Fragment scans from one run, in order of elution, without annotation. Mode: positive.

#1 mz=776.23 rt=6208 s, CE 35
MZ & I(rel) \\
741.56 & 100 \\
740.49 & 55 \\
758.40 & 55 \\
502.84 & 43 \\
280.95 & 39 \\
430.19 & 37 \\
429.07 & 36 \\
759.39 & 36 \\
445.87 & 32 \\
503.88 & 31 \\
282.10 & 29 \\
744.83 & 21 \\
342.14 & 19 \\
444.99 & 19 \\

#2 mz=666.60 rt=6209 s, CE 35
MZ & I(rel) \\
617.40 & 100 \\
311.32 & 95 \\
635.24 & 68 \\
648.16 & 59 \\
649.25 & 32 \\
599.30 & 29 \\
606.60 & 22 \\
634.54 & 18 \\
603.49 & 18 \\
592.72 & 15 \\
317.27 & 15 \\
621.46 & 14 \\
609.02 & 13 \\
630.47 & 13 \\

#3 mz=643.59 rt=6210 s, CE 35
MZ & I(rel) \\
335.36 & 100 \\
336.43 & 26 \\
625.57 & 16 \\
594.52 & 11 \\
585.54 & 11 \\
371.96 & 10 \\
308.37 & 7 \\
355.21 & 7 \\
612.02 & 7 \\
576.31 & 5 \\
223.15 & 4 \\
607.55 & 4 \\
453.25 & 4 \\
405.97 & 4 \\

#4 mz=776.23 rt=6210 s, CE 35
MZ & I(rel) \\
741.55 & 100 \\
280.93 & 42 \\
740.58 & 39 \\
282.05 & 26 \\
745.48 & 26 \\
341.22 & 25 \\
429.06 & 22 \\
445.12 & 22 \\
758.23 & 21 \\
503.99 & 21 \\
759.90 & 20 \\
730.48 & 19 \\
727.19 & 18 \\
371.33 & 16 \\

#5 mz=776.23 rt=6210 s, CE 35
MZ & I(rel) \\
742.49 & 100 \\
759.43 & 74 \\
281.12 & 53 \\
446.94 & 37 \\
505.01 & 37 \\
281.98 & 35 \\
503.81 & 29 \\
502.91 & 26 \\
733.16 & 24 \\
760.40 & 23 \\
430.95 & 22 \\
711.90 & 19 \\
729.38 & 19 \\
357.13 & 18 \\

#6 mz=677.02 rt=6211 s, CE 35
MZ & I(rel) \\
658.49 & 100 \\
659.51 & 43 \\
609.22 & 43 \\
627.47 & 27 \\
615.83 & 24 \\
509.19 & 24 \\
645.56 & 23 \\
309.00 & 20 \\
587.96 & 20 \\
628.56 & 19 \\
365.05 & 17 \\
643.87 & 17 \\
630.48 & 17 \\
305.45 & 15 \\

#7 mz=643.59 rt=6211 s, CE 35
MZ & I(rel) \\
335.38 & 100 \\
336.41 & 42 \\
625.28 & 21 \\
594.45 & 10 \\
626.21 & 9 \\
585.47 & 9 \\
308.31 & 8 \\
356.06 & 8 \\
593.60 & 7 \\
576.44 & 7 \\
607.49 & 6 \\
321.31 & 6 \\
612.45 & 5 \\
261.29 & 4 \\

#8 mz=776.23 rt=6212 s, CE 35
MZ & I(rel) \\
741.65 & 100 \\
758.61 & 55 \\
281.09 & 40 \\
503.99 & 32 \\
745.35 & 25 \\
740.39 & 22 \\
430.01 & 20 \\
371.13 & 19 \\
281.90 & 18 \\
776.62 & 16 \\
727.66 & 14 \\
726.93 & 13 \\
717.60 & 12 \\
428.98 & 12 \\

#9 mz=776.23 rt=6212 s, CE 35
MZ & I(rel) \\
504.95 & 100 \\
760.12 & 78 \\
759.25 & 66 \\
283.12 & 60 \\
742.39 & 55 \\
281.05 & 49 \\
502.99 & 45 \\
341.05 & 44 \\
372.90 & 43 \\
372.10 & 36 \\
728.51 & 34 \\
370.80 & 33 \\
429.06 & 28 \\
673.89 & 24 \\

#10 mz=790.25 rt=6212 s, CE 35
MZ & I(rel) \\
773.30 & 100 \\
355.10 & 97 \\
281.05 & 87 \\
281.98 & 79 \\
428.92 & 69 \\
431.09 & 67 \\
370.94 & 57 \\
446.89 & 56 \\
503.45 & 55 \\
430.04 & 52 \\
283.08 & 50 \\
298.87 & 48 \\
774.33 & 46 \\
505.03 & 44 \\

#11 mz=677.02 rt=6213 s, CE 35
MZ & I(rel) \\
658.49 & 100 \\
627.19 & 47 \\
659.61 & 42 \\
616.36 & 26 \\
640.55 & 24 \\
630.54 & 21 \\
609.49 & 21 \\
645.39 & 21 \\
633.51 & 20 \\
676.92 & 19 \\
334.10 & 17 \\
500.20 & 16 \\
559.51 & 16 \\
619.37 & 16 \\

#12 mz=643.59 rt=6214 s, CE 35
MZ & I(rel) \\
335.34 & 100 \\
336.37 & 52 \\
625.48 & 31 \\
607.35 & 12 \\
308.34 & 9 \\
594.68 & 9 \\
585.58 & 8 \\
534.08 & 8 \\
594.00 & 8 \\
356.06 & 7 \\
372.01 & 7 \\
463.71 & 6 \\
597.02 & 5 \\
333.57 & 5 \\

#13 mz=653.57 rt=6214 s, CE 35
MZ & I(rel) \\
383.33 & 100 \\
605.42 & 48 \\
384.29 & 35 \\
636.45 & 28 \\
355.31 & 24 \\
201.01 & 23 \\
623.21 & 22 \\
389.01 & 18 \\
587.23 & 18 \\
369.29 & 17 \\
401.28 & 15 \\
271.26 & 14 \\
229.15 & 14 \\
371.28 & 13 \\

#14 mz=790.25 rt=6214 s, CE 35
MZ & I(rel) \\
281.01 & 100 \\
773.46 & 73 \\
355.10 & 72 \\
430.96 & 69 \\
282.10 & 50 \\
760.35 & 50 \\
373.01 & 44 \\
503.11 & 41 \\
340.97 & 40 \\
445.01 & 39 \\
370.86 & 38 \\
504.91 & 37 \\
342.93 & 36 \\
267.00 & 36 \\

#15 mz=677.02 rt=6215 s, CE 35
MZ & I(rel) \\
658.60 & 100 \\
627.21 & 32 \\
659.62 & 23 \\
640.58 & 20 \\
383.16 & 15 \\
619.37 & 14 \\
630.67 & 13 \\
285.00 & 13 \\
211.27 & 13 \\
405.35 & 13 \\
544.89 & 12 \\
525.38 & 12 \\
643.15 & 11 \\
457.37 & 11 \\

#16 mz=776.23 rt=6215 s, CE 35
MZ & I(rel) \\
281.04 & 100 \\
504.84 & 99 \\
759.46 & 78 \\
282.11 & 53 \\
741.75 & 51 \\
742.68 & 51 \\
431.08 & 42 \\
371.99 & 34 \\
503.24 & 32 \\
717.56 & 30 \\
446.06 & 28 \\
746.42 & 26 \\
283.20 & 23 \\
681.71 & 22 \\

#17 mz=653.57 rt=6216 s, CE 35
MZ & I(rel) \\
383.14 & 100 \\
636.54 & 92 \\
605.45 & 82 \\
384.31 & 61 \\
587.58 & 39 \\
401.02 & 37 \\
200.99 & 32 \\
637.50 & 30 \\
215.04 & 25 \\
591.20 & 24 \\
389.22 & 24 \\
190.87 & 24 \\
623.32 & 23 \\
204.88 & 22 \\

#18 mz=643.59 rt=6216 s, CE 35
MZ & I(rel) \\
336.38 & 100 \\
335.40 & 59 \\
595.31 & 56 \\
337.48 & 53 \\
626.44 & 47 \\
627.42 & 28 \\
613.11 & 21 \\
372.90 & 20 \\
577.97 & 19 \\
308.24 & 18 \\
577.20 & 16 \\
341.16 & 15 \\
356.88 & 14 \\
563.42 & 13 \\

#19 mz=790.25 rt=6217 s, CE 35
MZ & I(rel) \\
280.89 & 100 \\
282.28 & 61 \\
283.16 & 55 \\
503.92 & 54 \\
504.84 & 51 \\
431.01 & 51 \\
371.20 & 48 \\
773.79 & 48 \\
341.23 & 38 \\
354.99 & 35 \\
742.61 & 34 \\
502.89 & 33 \\
429.92 & 32 \\
372.96 & 30 \\

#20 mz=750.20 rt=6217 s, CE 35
MZ & I(rel) \\
731.32 & 100 \\
719.08 & 63 \\
678.96 & 50 \\
689.53 & 49 \\
546.47 & 36 \\
663.29 & 32 \\
661.43 & 31 \\
679.63 & 30 \\
732.18 & 29 \\
664.71 & 28 \\
700.40 & 24 \\
423.24 & 23 \\
613.14 & 23 \\
659.73 & 23 \\

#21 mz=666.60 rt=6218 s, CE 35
MZ & I(rel) \\
649.53 & 100 \\
636.07 & 57 \\
311.39 & 42 \\
600.38 & 40 \\
631.78 & 33 \\
618.24 & 32 \\
579.29 & 23 \\
622.87 & 21 \\
417.22 & 21 \\
586.58 & 21 \\
609.38 & 21 \\
625.52 & 19 \\
607.49 & 19 \\
617.35 & 15 \\

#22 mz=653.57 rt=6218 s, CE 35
MZ & I(rel) \\
383.31 & 100 \\
384.25 & 56 \\
605.43 & 55 \\
636.51 & 49 \\
389.32 & 26 \\
587.42 & 26 \\
623.38 & 26 \\
637.47 & 22 \\
401.19 & 20 \\
191.01 & 18 \\
214.93 & 18 \\
219.11 & 16 \\
229.17 & 15 \\
355.19 & 15 \\

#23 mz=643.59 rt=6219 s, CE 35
MZ & I(rel) \\
336.44 & 100 \\
335.34 & 64 \\
626.55 & 54 \\
627.45 & 50 \\
595.26 & 33 \\
577.38 & 19 \\
558.10 & 15 \\
370.97 & 13 \\
357.03 & 13 \\
608.84 & 12 \\
308.55 & 12 \\
447.02 & 11 \\
501.30 & 10 \\
323.58 & 10 \\

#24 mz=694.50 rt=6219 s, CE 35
MZ & I(rel) \\
663.38 & 100 \\
607.38 & 8 \\
662.72 & 5 \\
645.42 & 3 \\

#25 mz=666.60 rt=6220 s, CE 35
MZ & I(rel) \\
618.60 & 100 \\
649.64 & 59 \\
600.29 & 40 \\
311.29 & 38 \\
636.59 & 35 \\
621.48 & 30 \\
312.58 & 29 \\
618.00 & 28 \\
649.00 & 27 \\
631.75 & 24 \\
519.57 & 21 \\
609.91 & 20 \\
582.23 & 16 \\
417.43 & 16 \\

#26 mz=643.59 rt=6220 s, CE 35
MZ & I(rel) \\
335.34 & 100 \\
336.47 & 94 \\
627.53 & 59 \\
626.37 & 51 \\
613.28 & 35 \\
594.81 & 29 \\
577.55 & 28 \\
368.89 & 26 \\
411.23 & 24 \\
371.95 & 23 \\
445.23 & 22 \\
337.46 & 20 \\
447.05 & 20 \\
327.19 & 19 \\

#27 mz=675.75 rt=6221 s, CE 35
MZ & I(rel) \\
657.42 & 100 \\
615.63 & 45 \\
675.50 & 31 \\
617.61 & 24 \\
280.51 & 21 \\
658.64 & 21 \\
539.78 & 17 \\
451.40 & 15 \\
559.37 & 15 \\
626.50 & 14 \\
629.40 & 14 \\
613.46 & 14 \\
465.41 & 13 \\
585.42 & 12 \\

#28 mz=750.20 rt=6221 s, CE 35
MZ & I(rel) \\
731.38 & 100 \\
679.32 & 68 \\
700.12 & 41 \\
575.51 & 28 \\
659.98 & 23 \\
718.40 & 21 \\
383.16 & 20 \\
672.45 & 19 \\
459.20 & 19 \\
703.53 & 18 \\
732.40 & 17 \\
445.26 & 17 \\
696.16 & 17 \\
701.58 & 16 \\

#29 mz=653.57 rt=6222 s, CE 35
MZ & I(rel) \\
383.28 & 100 \\
635.70 & 30 \\
635.01 & 29 \\
401.22 & 26 \\
201.05 & 25 \\
369.22 & 24 \\
586.09 & 20 \\
604.59 & 18 \\
371.27 & 16 \\
333.24 & 16 \\
389.20 & 16 \\
603.55 & 16 \\
593.34 & 14 \\
215.00 & 11 \\

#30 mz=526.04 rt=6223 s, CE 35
MZ & I(rel) \\
507.50 & 100 \\
508.54 & 99 \\
437.29 & 63 \\
509.49 & 53 \\
476.27 & 32 \\
479.09 & 28 \\
459.44 & 21 \\
293.28 & 21 \\
327.36 & 21 \\
465.32 & 19 \\
264.28 & 19 \\
494.23 & 18 \\
228.03 & 17 \\
366.47 & 16 \\

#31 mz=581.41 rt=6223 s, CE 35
MZ & I(rel) \\
549.35 & 100 \\
563.45 & 70 \\
562.66 & 55 \\
550.40 & 42 \\
535.33 & 24 \\
531.65 & 20 \\
532.56 & 17 \\
545.37 & 16 \\
544.74 & 12 \\
489.87 & 12 \\
523.14 & 10 \\
296.51 & 10 \\
323.18 & 9 \\
564.42 & 8 \\

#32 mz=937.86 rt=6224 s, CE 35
MZ & I(rel) \\
937.86 & 100 \\
417.13 & 48 \\
849.37 & 30 \\
596.84 & 29 \\
831.52 & 28 \\
448.97 & 28 \\
621.52 & 24 \\
305.34 & 24 \\
415.41 & 21 \\
722.40 & 20 \\
434.97 & 18 \\
657.71 & 17 \\
591.67 & 16 \\
801.47 & 16 \\

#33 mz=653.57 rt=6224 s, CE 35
MZ & I(rel) \\
383.33 & 100 \\
635.54 & 48 \\
604.26 & 31 \\
401.28 & 29 \\
603.16 & 25 \\
214.97 & 23 \\
201.11 & 23 \\
355.39 & 21 \\
219.04 & 20 \\
389.37 & 19 \\
187.16 & 18 \\
373.11 & 14 \\
371.15 & 14 \\
333.22 & 14 \\

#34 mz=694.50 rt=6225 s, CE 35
MZ & I(rel) \\
663.35 & 100 \\
607.35 & 8 \\

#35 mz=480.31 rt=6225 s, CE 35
MZ & I(rel) \\
462.55 & 100 \\
461.45 & 41 \\
420.24 & 39 \\
239.02 & 38 \\
463.38 & 30 \\
413.12 & 27 \\
451.81 & 24 \\
291.05 & 22 \\
430.79 & 20 \\
449.01 & 19 \\
439.79 & 18 \\
251.19 & 18 \\
340.39 & 17 \\
232.30 & 16 \\

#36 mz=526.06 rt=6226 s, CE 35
MZ & I(rel) \\
507.32 & 100 \\
508.36 & 62 \\
484.91 & 44 \\
276.15 & 29 \\
495.51 & 25 \\
318.93 & 23 \\
494.49 & 22 \\
283.47 & 21 \\
436.16 & 19 \\
459.26 & 19 \\
291.07 & 19 \\
421.20 & 17 \\
480.93 & 17 \\
427.42 & 17 \\

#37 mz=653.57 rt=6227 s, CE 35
MZ & I(rel) \\
383.22 & 100 \\
635.51 & 54 \\
603.59 & 22 \\
200.99 & 22 \\
634.65 & 21 \\
401.29 & 20 \\
355.28 & 18 \\
406.61 & 16 \\
215.09 & 16 \\
389.28 & 14 \\
371.35 & 13 \\
604.36 & 13 \\
327.36 & 12 \\
190.93 & 12 \\

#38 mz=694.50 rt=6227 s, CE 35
MZ & I(rel) \\
663.25 & 100 \\
607.29 & 6 \\

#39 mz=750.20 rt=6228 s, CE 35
MZ & I(rel) \\
731.38 & 100 \\
679.33 & 59 \\
732.22 & 35 \\
718.22 & 33 \\
704.67 & 31 \\
700.61 & 28 \\
703.70 & 26 \\
418.24 & 24 \\
713.82 & 23 \\
669.46 & 20 \\
643.39 & 19 \\
682.86 & 19 \\
718.98 & 19 \\
689.60 & 17 \\

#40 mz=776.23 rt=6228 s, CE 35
MZ & I(rel) \\
740.07 & 100 \\
371.06 & 39 \\
744.41 & 36 \\
444.85 & 34 \\
713.68 & 33 \\
740.86 & 33 \\
717.42 & 30 \\
757.16 & 28 \\
557.01 & 26 \\
355.40 & 23 \\
758.59 & 21 \\
543.69 & 20 \\
341.15 & 20 \\
745.42 & 20 \\

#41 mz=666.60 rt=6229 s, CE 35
MZ & I(rel) \\
310.27 & 100 \\
622.55 & 96 \\
619.21 & 73 \\
651.23 & 51 \\
637.46 & 38 \\
311.27 & 35 \\
573.45 & 34 \\
601.44 & 33 \\
650.45 & 29 \\
636.79 & 25 \\
587.39 & 22 \\
537.43 & 18 \\
552.43 & 17 \\
559.33 & 15 \\

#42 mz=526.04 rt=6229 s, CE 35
MZ & I(rel) \\
507.35 & 100 \\
508.44 & 63 \\
284.06 & 48 \\
477.09 & 41 \\
459.30 & 35 \\
465.41 & 32 \\
479.80 & 26 \\
327.47 & 25 \\
283.24 & 25 \\
480.91 & 22 \\
176.97 & 22 \\
494.25 & 20 \\
439.66 & 20 \\
509.10 & 19 \\

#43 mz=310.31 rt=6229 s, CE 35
MZ & I(rel) \\
293.30 & 100 \\
275.21 & 83 \\
149.08 & 10 \\
292.30 & 8 \\
191.00 & 7 \\
163.05 & 6 \\
240.19 & 6 \\
198.18 & 5 \\
184.19 & 5 \\
156.12 & 4 \\
94.81 & 4 \\
226.24 & 4 \\
151.06 & 4 \\
212.13 & 4 \\

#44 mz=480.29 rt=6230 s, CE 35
MZ & I(rel) \\
462.44 & 100 \\
445.56 & 68 \\
463.34 & 66 \\
239.22 & 66 \\
431.31 & 65 \\
347.15 & 65 \\
434.45 & 59 \\
461.68 & 49 \\
448.20 & 46 \\
294.24 & 32 \\
452.41 & 31 \\
264.29 & 30 \\
418.40 & 29 \\
180.12 & 26 \\

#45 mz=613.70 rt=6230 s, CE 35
MZ & I(rel) \\
307.42 & 100 \\
595.64 & 72 \\
306.47 & 54 \\
564.33 & 53 \\
546.32 & 35 \\
596.43 & 35 \\
581.46 & 33 \\
594.98 & 26 \\
568.30 & 24 \\
309.22 & 24 \\
528.44 & 23 \\
190.66 & 21 \\
582.38 & 19 \\
520.77 & 17 \\

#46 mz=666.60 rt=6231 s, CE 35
MZ & I(rel) \\
617.45 & 100 \\
599.38 & 69 \\
648.28 & 57 \\
635.36 & 33 \\
311.39 & 30 \\
616.77 & 28 \\
603.10 & 20 \\
649.53 & 19 \\
309.30 & 16 \\
592.23 & 11 \\
603.73 & 11 \\
606.13 & 11 \\
621.26 & 11 \\
585.59 & 10 \\

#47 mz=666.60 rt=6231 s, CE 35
MZ & I(rel) \\
619.42 & 100 \\
622.55 & 79 \\
310.42 & 72 \\
650.38 & 51 \\
601.39 & 37 \\
583.58 & 27 \\
637.14 & 25 \\
651.32 & 19 \\
311.32 & 15 \\
575.08 & 11 \\
626.48 & 10 \\
627.35 & 9 \\
632.56 & 8 \\
443.52 & 8 \\

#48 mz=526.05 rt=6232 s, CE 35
MZ & I(rel) \\
507.44 & 100 \\
508.45 & 95 \\
495.25 & 72 \\
477.52 & 45 \\
509.39 & 35 \\
476.78 & 31 \\
419.37 & 30 \\
385.32 & 28 \\
326.58 & 27 \\
492.93 & 26 \\
451.36 & 25 \\
318.07 & 24 \\
441.34 & 24 \\
327.31 & 21 \\

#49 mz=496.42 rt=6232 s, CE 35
MZ & I(rel) \\
465.23 & 100 \\
283.23 & 65 \\
447.13 & 59 \\
479.37 & 51 \\
478.69 & 41 \\
440.40 & 29 \\
439.02 & 21 \\
418.47 & 13 \\
451.37 & 13 \\
429.52 & 11 \\
496.04 & 9 \\
159.07 & 9 \\
422.31 & 9 \\
163.07 & 7 \\

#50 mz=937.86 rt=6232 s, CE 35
MZ & I(rel) \\
937.69 & 100 \\
919.57 & 56 \\
417.15 & 49 \\
567.29 & 34 \\
751.98 & 29 \\
431.21 & 29 \\
299.54 & 27 \\
573.61 & 25 \\
724.64 & 22 \\
778.98 & 21 \\
645.73 & 19 \\
523.18 & 19 \\
321.27 & 18 \\
391.33 & 18 \\

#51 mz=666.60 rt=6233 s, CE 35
MZ & I(rel) \\
617.27 & 100 \\
648.31 & 81 \\
634.89 & 59 \\
599.14 & 51 \\
311.39 & 43 \\
635.52 & 28 \\
649.18 & 22 \\
599.81 & 18 \\
546.28 & 14 \\
603.40 & 13 \\
613.26 & 12 \\
577.67 & 12 \\
585.74 & 12 \\
548.98 & 11 \\

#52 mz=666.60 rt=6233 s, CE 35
MZ & I(rel) \\
622.63 & 100 \\
619.46 & 91 \\
310.29 & 79 \\
651.23 & 33 \\
605.43 & 32 \\
637.12 & 30 \\
601.62 & 30 \\
311.24 & 26 \\
650.48 & 24 \\
312.18 & 23 \\
573.11 & 21 \\
600.88 & 19 \\
623.50 & 19 \\
552.12 & 19 \\

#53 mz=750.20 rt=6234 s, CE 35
MZ & I(rel) \\
731.40 & 100 \\
679.30 & 57 \\
732.33 & 43 \\
701.58 & 32 \\
700.31 & 29 \\
543.27 & 25 \\
494.12 & 22 \\
533.48 & 21 \\
686.35 & 21 \\
277.31 & 21 \\
563.10 & 20 \\
665.98 & 20 \\
571.50 & 19 \\
715.47 & 19 \\

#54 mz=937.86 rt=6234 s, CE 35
MZ & I(rel) \\
877.58 & 100 \\
856.37 & 92 \\
417.15 & 91 \\
430.99 & 89 \\
863.35 & 82 \\
617.45 & 75 \\
937.67 & 68 \\
449.28 & 65 \\
549.53 & 63 \\
693.50 & 61 \\
623.52 & 59 \\
559.25 & 55 \\
643.39 & 55 \\
837.66 & 48 \\

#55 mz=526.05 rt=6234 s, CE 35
MZ & I(rel) \\
508.41 & 100 \\
507.45 & 61 \\
509.37 & 44 \\
459.12 & 30 \\
484.82 & 25 \\
477.46 & 22 \\
494.54 & 18 \\
327.19 & 17 \\
335.76 & 15 \\
297.30 & 14 \\
476.38 & 12 \\
309.05 & 11 \\
366.26 & 11 \\
502.98 & 11 \\

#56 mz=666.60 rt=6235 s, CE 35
MZ & I(rel) \\
617.31 & 100 \\
635.41 & 67 \\
603.31 & 57 \\
648.58 & 47 \\
599.30 & 35 \\
311.34 & 29 \\
649.38 & 25 \\
634.62 & 17 \\
647.82 & 17 \\
395.12 & 11 \\
623.20 & 10 \\
630.71 & 10 \\
580.95 & 10 \\
309.25 & 9 \\

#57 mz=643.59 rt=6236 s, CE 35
MZ & I(rel) \\
335.39 & 100 \\
336.39 & 32 \\
625.36 & 23 \\
371.48 & 15 \\
337.47 & 9 \\
611.99 & 8 \\
576.39 & 8 \\
583.53 & 6 \\
308.31 & 6 \\
585.55 & 6 \\
446.11 & 5 \\
594.17 & 5 \\
599.10 & 4 \\
560.39 & 4 \\

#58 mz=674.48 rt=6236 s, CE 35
MZ & I(rel) \\
656.68 & 100 \\
625.40 & 46 \\
657.33 & 37 \\
353.23 & 21 \\
614.70 & 17 \\
503.17 & 17 \\
628.69 & 17 \\
376.67 & 16 \\
405.61 & 15 \\
606.43 & 15 \\
602.18 & 14 \\
537.44 & 14 \\
293.17 & 13 \\
447.30 & 12 \\

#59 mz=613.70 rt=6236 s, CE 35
MZ & I(rel) \\
595.44 & 100 \\
564.37 & 49 \\
596.39 & 47 \\
307.38 & 46 \\
546.25 & 43 \\
582.32 & 42 \\
308.29 & 31 \\
306.32 & 26 \\
567.61 & 25 \\
563.56 & 23 \\
309.39 & 21 \\
409.56 & 20 \\
305.22 & 19 \\
385.26 & 18 \\

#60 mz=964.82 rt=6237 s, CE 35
MZ & I(rel) \\
945.98 & 100 \\
947.70 & 93 \\
899.44 & 89 \\
617.92 & 86 \\
930.14 & 72 \\
809.06 & 72 \\
659.90 & 66 \\
634.60 & 64 \\
683.66 & 64 \\
915.73 & 63 \\
754.75 & 58 \\
949.45 & 53 \\
309.45 & 49 \\
693.60 & 49 \\

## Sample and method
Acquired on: LTQ-FT (Thermo Fisher Scientific)
Run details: blank injection
Data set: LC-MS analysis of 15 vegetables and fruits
